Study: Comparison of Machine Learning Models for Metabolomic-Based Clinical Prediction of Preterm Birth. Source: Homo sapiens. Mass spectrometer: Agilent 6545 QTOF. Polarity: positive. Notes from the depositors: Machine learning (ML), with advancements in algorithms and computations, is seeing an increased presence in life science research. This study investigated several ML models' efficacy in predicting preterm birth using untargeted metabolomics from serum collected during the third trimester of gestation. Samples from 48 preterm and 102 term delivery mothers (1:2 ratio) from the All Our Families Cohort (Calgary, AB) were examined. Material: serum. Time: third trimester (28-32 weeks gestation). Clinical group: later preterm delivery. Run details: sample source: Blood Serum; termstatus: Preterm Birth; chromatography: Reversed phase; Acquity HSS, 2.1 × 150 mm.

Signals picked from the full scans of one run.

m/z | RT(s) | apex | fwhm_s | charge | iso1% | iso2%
217.081 | 360 | 1.6e3 | 6 | - | - | -
155.106 | 360 | 9.6e2 | 5 | - | - | -
326.192 | 360 | 1.4e3 | 3 | - | - | -
243.156 | 360 | 3.4e3 | 6 | 1 | 14 | -
144.138 | 360 | 1.5e3 | 3 | - | - | -
288.216 | 360 | 1.3e3 | 3 | - | - | -
271.150 | 361 | 6.3e3 | 6 | 1 | 11 | -
262.141 | 361 | 9.0e2 | 4 | - | - | -
233.114 | 361 | 2.4e3 | 4 | 1 | 18 | -
209.078 | 361 | 1.1e3 | 5 | - | - | -
669.401 | 361 | 1.9e3 | 8 | 1 | 32 | -
595.328 | 361 | 1.2e3 | 8 | 1 | 28 | -
346.195 | 362 | 1.7e3 | 7 | 2 | 38 | -
295.150 | 362 | 3.1e3 | 7 | 1 | 17 | -
149.023 | 363 | 1.5e3 | 4 | - | - | -
257.135 | 363 | 1.2e3 | 9 | - | - | -
181.122 | 364 | 4.4e3 | 4 | 1 | 12 | -
142.122 | 364 | 1.1e3 | 5 | - | - | -
259.093 | 364 | 9.7e2 | 4 | - | - | -
458.330 | 364 | 1.3e3 | 9 | - | - | -
321.129 | 364 | 9.0e2 | 5 | - | - | -
227.089 | 364 | 8.7e2 | 4 | - | - | -
167.106 | 364 | 2.0e3 | 4 | - | - | -
111.080 | 365 | 4.4e3 | 4 | 1 | 8 | -
235.130 | 365 | 4.1e3 | 6 | - | - | -
223.093 | 365 | 2.9e3 | 5 | 1 | 11 | -
352.172 | 365 | 1.3e3 | 4 | - | - | -
185.116 | 365 | 1.2e3 | 9 | - | - | -
313.161 | 365 | 7.2e3 | 4 | 1 | 13 | -
368.208 | 365 | 1.9e3 | 8 | 2 | 39 | -
713.427 | 365 | 9.4e2 | 7 | 1 | 30 | -
261.108 | 366 | 1.5e3 | 4 | - | - | -
331.105 | 366 | 1.2e3 | 5 | - | - | -
143.555 | 366 | 9.3e2 | 4 | - | - | -
537.263 | 366 | 6.4e3 | 3 | 1 | 17 | -
285.100 | 366 | 5.6e3 | 4 | 1 | 12 | -
531.246 | 366 | 2.0e3 | 3 | 1 | 22 | -
515.280 | 366 | 1.5e3 | 3 | 1 | 25 | -
354.112 | 366 | 1.2e3 | 4 | - | - | -
301.072 | 366 | 1.0e3 | 3 | - | - | -
639.354 | 366 | 9.0e2 | 8 | - | - | -
266.127 | 366 | 3.4e3 | 3 | 2 | 24 | -
317.192 | 366 | 2.5e3 | 3 | - | - | -
215.058 | 366 | 2.2e3 | 4 | - | - | -
236.127 | 367 | 1.2e3 | 4 | - | - | -
387.198 | 367 | 1.0e3 | 6 | - | - | -
172.133 | 367 | 1.3e3 | 4 | - | - | -
241.104 | 367 | 1.0e3 | 5 | - | - | -
289.140 | 367 | 9.0e2 | 6 | - | - | -
192.100 | 368 | 2.1e3 | 3 | - | - | -
390.221 | 368 | 1.5e3 | 7 | 2 | 36 | -
287.146 | 369 | 1.2e3 | 5 | - | - | -
433.239 | 369 | 1.3e3 | 10 | - | - | -
225.109 | 369 | 4.2e3 | 4 | 1 | 12 | -
502.357 | 369 | 1.5e3 | 8 | - | - | -
164.107 | 370 | 1.9e3 | 3 | - | - | -
315.176 | 370 | 3.4e3 | 4 | 1 | 18 | -
287.181 | 370 | 2.2e3 | 7 | 1 | 17 | -
141.554 | 370 | 1.0e3 | 4 | - | - | -
301.161 | 371 | 3.2e3 | 6 | 1 | 13 | -
515.281 | 371 | 9.7e2 | 2 | - | - | -
339.176 | 371 | 1.5e3 | 8 | 1 | 19 | -
227.059 | 371 | 2.1e3 | 4 | - | - | -
208.094 | 372 | 3.6e3 | 3 | - | - | -
171.101 | 372 | 1.8e3 | 4 | - | - | -
232.989 | 372 | 1.6e3 | 4 | - | - | -
234.986 | 372 | 9.5e2 | 4 | - | - | -
134.546 | 372 | 2.0e3 | 4 | - | - | -
254.971 | 372 | 1.2e3 | 3 | - | - | -
147.080 | 372 | 9.6e2 | 6 | - | - | -
303.119 | 372 | 5.5e3 | 3 | 1 | 14 | -
211.094 | 372 | 5.4e3 | 4 | 1 | 10 | -
233.075 | 372 | 3.0e3 | 4 | 1 | 13 | -
251.125 | 372 | 2.6e3 | 11 | 1 | 16 | -
347.159 | 372 | 2.3e3 | 4 | 1 | 22 | -
125.096 | 372 | 1.2e3 | 5 | - | - | -
264.156 | 372 | 9.1e2 | 5 | - | - | -
412.234 | 372 | 1.1e3 | 7 | 2 | 45 | -
477.265 | 373 | 1.7e3 | 9 | - | - | -
546.383 | 373 | 1.2e3 | 9 | - | - | -
265.140 | 373 | 4.4e3 | 8 | - | - | -
302.231 | 373 | 1.1e3 | 4 | - | - | -
233.114 | 374 | 2.5e3 | 16 | 1 | 13 | -
361.218 | 374 | 1.8e3 | 3 | - | - | -
296.183 | 374 | 1.2e3 | 9 | - | - | -
236.128 | 375 | 1.5e3 | 4 | - | - | -
237.109 | 375 | 3.8e3 | 5 | 1 | 19 | -
241.140 | 376 | 1.0e3 | 6 | - | - | -
341.192 | 376 | 2.4e3 | 3 | 1 | 20 | -
260.125 | 376 | 8.9e2 | 3 | - | - | -
434.246 | 376 | 8.7e2 | 9 | - | - | -
590.409 | 376 | 1.1e3 | 8 | 1 | 32 | -
521.291 | 377 | 1.8e3 | 8 | - | - | -
205.131 | 377 | 9.6e2 | 4 | - | - | -
417.244 | 377 | 9.0e2 | 8 | - | - | -
205.083 | 378 | 4.9e3 | 4 | 1 | 10 | -
359.202 | 378 | 1.6e3 | 5 | 1 | 21 | -
355.171 | 378 | 1.1e3 | 4 | - | - | -
264.156 | 379 | 1.4e3 | 4 | - | - | -
303.119 | 379 | 4.3e3 | 4 | - | - | -
